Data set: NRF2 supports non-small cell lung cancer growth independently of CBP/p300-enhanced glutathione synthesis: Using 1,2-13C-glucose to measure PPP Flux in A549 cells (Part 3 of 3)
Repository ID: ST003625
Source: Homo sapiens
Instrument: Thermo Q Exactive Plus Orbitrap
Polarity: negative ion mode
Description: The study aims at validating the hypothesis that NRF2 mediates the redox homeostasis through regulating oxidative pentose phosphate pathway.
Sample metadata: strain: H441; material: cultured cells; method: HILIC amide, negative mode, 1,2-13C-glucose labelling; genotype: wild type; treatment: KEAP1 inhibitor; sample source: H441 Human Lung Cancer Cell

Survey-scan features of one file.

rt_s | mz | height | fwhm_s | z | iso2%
279 | 702.027 | 8.6e5 | 2 | - | -
279 | 214.033 | 7.0e5 | 3 | - | -
279 | 386.993 | 5.6e5 | 1 | - | -
279 | 73.028 | 5.1e5 | 7 | - | -
279 | 61.338 | 5.0e5 | 1 | - | -
279 | 468.703 | 4.8e5 | 5 | - | -
280 | 401.130 | 9.1e5 | 1 | - | -
280 | 469.064 | 6.8e5 | 5 | - | -
280 | 539.022 | 5.5e5 | 3 | - | -
280 | 308.031 | 4.6e5 | 2 | - | -
280 | 171.027 | 5.7e5 | 3 | - | -
280 | 596.955 | 1.0e6 | 2 | - | -
280 | 141.011 | 4.6e6 | 2 | - | -
280 | 632.953 | 2.8e6 | 2 | - | -
280 | 714.956 | 2.3e6 | 2 | - | -
280 | 550.949 | 1.8e6 | 1 | - | -
280 | 796.959 | 1.5e6 | 1 | - | -
280 | 692.973 | 1.5e6 | 2 | - | -
280 | 539.958 | 8.7e5 | 1 | - | -
280 | 82.002 | 7.2e5 | 3 | - | -
280 | 109.985 | 4.3e5 | 2 | - | -
281 | 514.951 | 1.8e6 | 2 | - | -
281 | 610.930 | 1.4e6 | 1 | - | -
281 | 621.962 | 1.2e6 | 1 | - | -
281 | 640.898 | 1.1e6 | 1 | - | -
281 | 651.931 | 1.0e6 | 2 | - | -
281 | 141.028 | 8.6e5 | 5 | - | -
281 | 468.945 | 8.0e5 | 2 | - | -
281 | 752.911 | 7.7e5 | 2 | - | -
281 | 662.922 | 5.9e5 | 1 | - | -
281 | 521.918 | 5.7e5 | 1 | - | -
281 | 141.070 | 4.8e6 | 5 | - | -
281 | 350.945 | 4.6e6 | 5 | 1 | -
281 | 432.948 | 2.9e6 | 2 | - | -
281 | 670.909 | 2.3e6 | 2 | - | -
281 | 599.896 | 1.9e6 | 1 | - | -
281 | 154.061 | 1.6e6 | 5 | - | -
281 | 492.886 | 1.5e6 | 4 | - | -
281 | 558.894 | 1.4e6 | 2 | - | -
281 | 569.928 | 1.4e6 | 1 | - | -
281 | 577.873 | 1.3e6 | 1 | - | -
281 | 629.865 | 1.2e6 | 2 | - | -
281 | 626.861 | 1.0e6 | 4 | - | -
281 | 487.924 | 8.4e5 | 1 | - | -
281 | 681.899 | 8.3e5 | 1 | - | -
281 | 547.904 | 8.2e5 | 1 | - | -
281 | 670.867 | 7.9e5 | 2 | - | -
281 | 342.979 | 3.0e6 | 4 | - | -
281 | 536.871 | 1.7e6 | 1 | - | -
281 | 522.876 | 1.6e6 | 4 | - | -
281 | 607.842 | 1.3e6 | 1 | - | -
281 | 588.864 | 1.3e6 | 1 | - | -
281 | 730.846 | 1.1e6 | 3 | - | -
281 | 566.923 | 9.6e5 | 2 | - | -
281 | 618.832 | 8.2e5 | 3 | - | -
281 | 488.861 | 7.7e5 | 3 | - | -
281 | 574.889 | 7.1e5 | 2 | - | -
281 | 552.824 | 6.9e5 | 4 | - | -
281 | 719.814 | 6.4e5 | 3 | - | -
281 | 618.874 | 6.2e5 | 3 | - | -
281 | 447.860 | 5.6e5 | 3 | - | -
281 | 102.055 | 4.9e5 | 2 | - | -
281 | 700.836 | 3.9e5 | 3 | - | -
281 | 484.920 | 3.3e6 | 4 | - | -
281 | 525.838 | 2.8e6 | 4 | - | -
281 | 555.807 | 2.5e6 | 3 | - | -
281 | 410.883 | 2.3e6 | 4 | - | -
281 | 98.973 | 2.2e6 | 7 | - | -
281 | 514.805 | 2.1e6 | 3 | - | -
281 | 96.965 | 1.9e6 | 1 | - | -
281 | 180.976 | 1.6e6 | 4 | - | -
281 | 448.839 | 1.3e6 | 4 | - | -
281 | 473.804 | 1.0e6 | 3 | - | -
281 | 262.980 | 9.9e5 | 4 | - | -
281 | 768.719 | 8.3e5 | 3 | - | -
281 | 664.817 | 7.4e5 | 3 | - | -
281 | 790.784 | 7.1e5 | 3 | - | -
281 | 299.935 | 7.1e5 | 3 | - | -
281 | 80.962 | 5.7e5 | 3 | - | -
281 | 344.900 | 4.8e5 | 4 | - | -
281 | 322.918 | 3.6e5 | 4 | - | -
282 | 220.899 | 4.3e6 | 4 | - | -
282 | 511.801 | 3.9e6 | 2 | - | -
282 | 391.843 | 3.1e6 | 3 | - | -
282 | 242.965 | 2.8e6 | 5 | - | -
282 | 179.975 | 2.8e6 | 4 | - | -
282 | 340.859 | 2.7e6 | 4 | - | -
282 | 503.815 | 2.7e6 | 3 | - | -
282 | 443.835 | 2.4e6 | 3 | - | -
282 | 284.916 | 2.2e6 | 4 | - | -
282 | 762.710 | 1.2e6 | 2 | - | -
282 | 388.901 | 1.1e6 | 4 | - | -
282 | 384.822 | 1.1e6 | 3 | - | -
282 | 322.848 | 8.3e5 | 3 | - | -
282 | 404.875 | 8.0e5 | 3 | - | -
282 | 186.938 | 7.5e5 | 4 | - | -
282 | 615.745 | 6.8e5 | 1 | - | -
282 | 559.832 | 5.8e5 | 3 | - | -
282 | 277.033 | 5.7e5 | 2 | - | -
282 | 460.818 | 5.6e5 | 3 | - | -
282 | 458.851 | 5.3e5 | 3 | - | -
282 | 675.724 | 5.2e5 | 3 | - | -
282 | 161.957 | 5.2e5 | 4 | - | -
282 | 502.814 | 5.0e5 | 2 | - | -
282 | 724.712 | 4.9e5 | 2 | - | -
282 | 548.799 | 3.4e5 | 3 | - | -
282 | 440.831 | 3.5e6 | 2 | - | -
282 | 434.864 | 2.9e6 | 2 | - | -
282 | 362.841 | 1.5e6 | 3 | - | -
282 | 516.825 | 1.2e6 | 2 | - | -
282 | 718.747 | 1.2e6 | 2 | - | -
282 | 740.729 | 1.0e6 | 2 | - | -
282 | 696.765 | 9.4e5 | 2 | - | -
282 | 418.849 | 8.9e5 | 2 | - | -
282 | 669.758 | 8.3e5 | 2 | - | -
282 | 266.905 | 7.2e5 | 4 | - | -
282 | 636.785 | 6.1e5 | 2 | - | -
282 | 713.722 | 6.0e5 | 2 | - | -
282 | 656.746 | 5.9e5 | 3 | - | -
282 | 729.738 | 5.6e5 | 1 | - | -
282 | 477.829 | 5.2e5 | 3 | - | -
282 | 97.973 | 5.0e5 | 2 | - | -
282 | 407.858 | 4.3e5 | 1 | - | -
282 | 480.833 | 4.2e5 | 3 | - | -
282 | 338.892 | 3.8e5 | 2 | - | -
282 | 489.819 | 3.5e6 | 2 | - | -
282 | 527.817 | 2.5e6 | 2 | - | -
282 | 538.808 | 2.3e6 | 2 | - | -
282 | 429.840 | 1.9e6 | 2 | - | -
282 | 467.837 | 1.7e6 | 2 | - | -
282 | 631.761 | 1.6e6 | 2 | - | -
282 | 554.823 | 1.5e6 | 2 | - | -
282 | 574.785 | 1.4e6 | 3 | - | -
282 | 653.742 | 1.3e6 | 2 | - | -
282 | 702.731 | 1.2e6 | 1 | - | -
282 | 645.756 | 6.7e5 | 3 | - | -
282 | 691.740 | 5.8e5 | 2 | - | -
282 | 751.719 | 5.0e5 | 1 | - | -
282 | 158.924 | 4.9e5 | 1 | - | -
282 | 634.764 | 3.5e5 | 2 | - | -
282 | 196.950 | 3.4e5 | 1 | - | -
282 | 280.921 | 4.1e6 | 4 | - | -
282 | 642.752 | 3.8e6 | 3 | - | -
282 | 418.891 | 3.0e6 | 3 | - | -
282 | 582.772 | 2.8e6 | 2 | - | -
282 | 549.799 | 2.8e6 | 2 | - | -
282 | 533.783 | 2.6e6 | 3 | - | -
282 | 571.781 | 2.6e6 | 2 | - | -
282 | 328.880 | 2.5e6 | 4 | - | -
282 | 664.734 | 2.4e6 | 3 | - | -
282 | 560.790 | 2.3e6 | 2 | - | -
282 | 402.833 | 2.0e6 | 3 | - | -
282 | 318.877 | 2.0e6 | 5 | - | -
282 | 421.853 | 2.0e6 | 3 | - | -
282 | 306.898 | 1.8e6 | 4 | - | -
282 | 609.778 | 1.6e6 | 2 | - | -
282 | 288.887 | 1.2e6 | 3 | - | -
282 | 496.807 | 9.7e5 | 1 | - | -
282 | 658.767 | 9.5e5 | 2 | - | -
282 | 647.777 | 8.5e5 | 2 | - | -
282 | 784.693 | 7.6e5 | 2 | - | -
282 | 218.932 | 6.6e5 | 3 | - | -
282 | 443.877 | 5.3e5 | 3 | - | -
282 | 431.826 | 5.2e5 | 3 | - | -
282 | 625.793 | 4.4e5 | 2 | - | -
282 | 806.674 | 4.4e5 | 2 | - | -
282 | 300.936 | 4.3e5 | 3 | - | -
282 | 565.814 | 4.3e5 | 2 | - | -
282 | 585.817 | 4.1e5 | 2 | - | -
282 | 507.798 | 3.2e5 | 2 | - | -
283 | 432.844 | 4.7e6 | 3 | - | -
283 | 544.774 | 3.9e6 | 3 | - | -
283 | 302.903 | 3.7e6 | 4 | - | -
283 | 473.846 | 3.0e6 | 3 | - | -
283 | 593.763 | 2.1e6 | 2 | - | -
283 | 626.777 | 1.9e6 | 3 | - | -
283 | 596.808 | 1.9e6 | 2 | - | -
283 | 160.961 | 1.7e6 | 4 | - | -
283 | 544.816 | 1.4e6 | 3 | - | -
283 | 587.796 | 1.3e6 | 2 | - | -
283 | 426.857 | 1.3e6 | 3 | - | -
283 | 585.776 | 1.3e6 | 3 | - | -
283 | 514.847 | 1.3e6 | 3 | - | -
283 | 324.885 | 9.6e5 | 4 | - | -
283 | 604.754 | 9.3e5 | 3 | - | -
283 | 366.919 | 9.2e5 | 4 | - | -
283 | 470.821 | 8.5e5 | 3 | - | -
283 | 465.900 | 7.8e5 | 3 | - | -
283 | 425.836 | 7.3e5 | 2 | - | -
283 | 470.904 | 6.6e5 | 4 | - | -
283 | 492.824 | 6.6e5 | 2 | - | -
283 | 518.830 | 6.3e5 | 3 | - | -
283 | 615.786 | 6.2e5 | 2 | - | -
283 | 607.800 | 5.1e5 | 2 | - | -
283 | 724.754 | 4.3e5 | 3 | - | -
283 | 454.868 | 2.0e6 | 4 | - | -
283 | 544.858 | 1.6e6 | 4 | - | -
283 | 708.781 | 1.4e6 | 2 | - | -
283 | 582.813 | 1.4e6 | 3 | - | -
283 | 686.799 | 1.3e6 | 4 | - | -
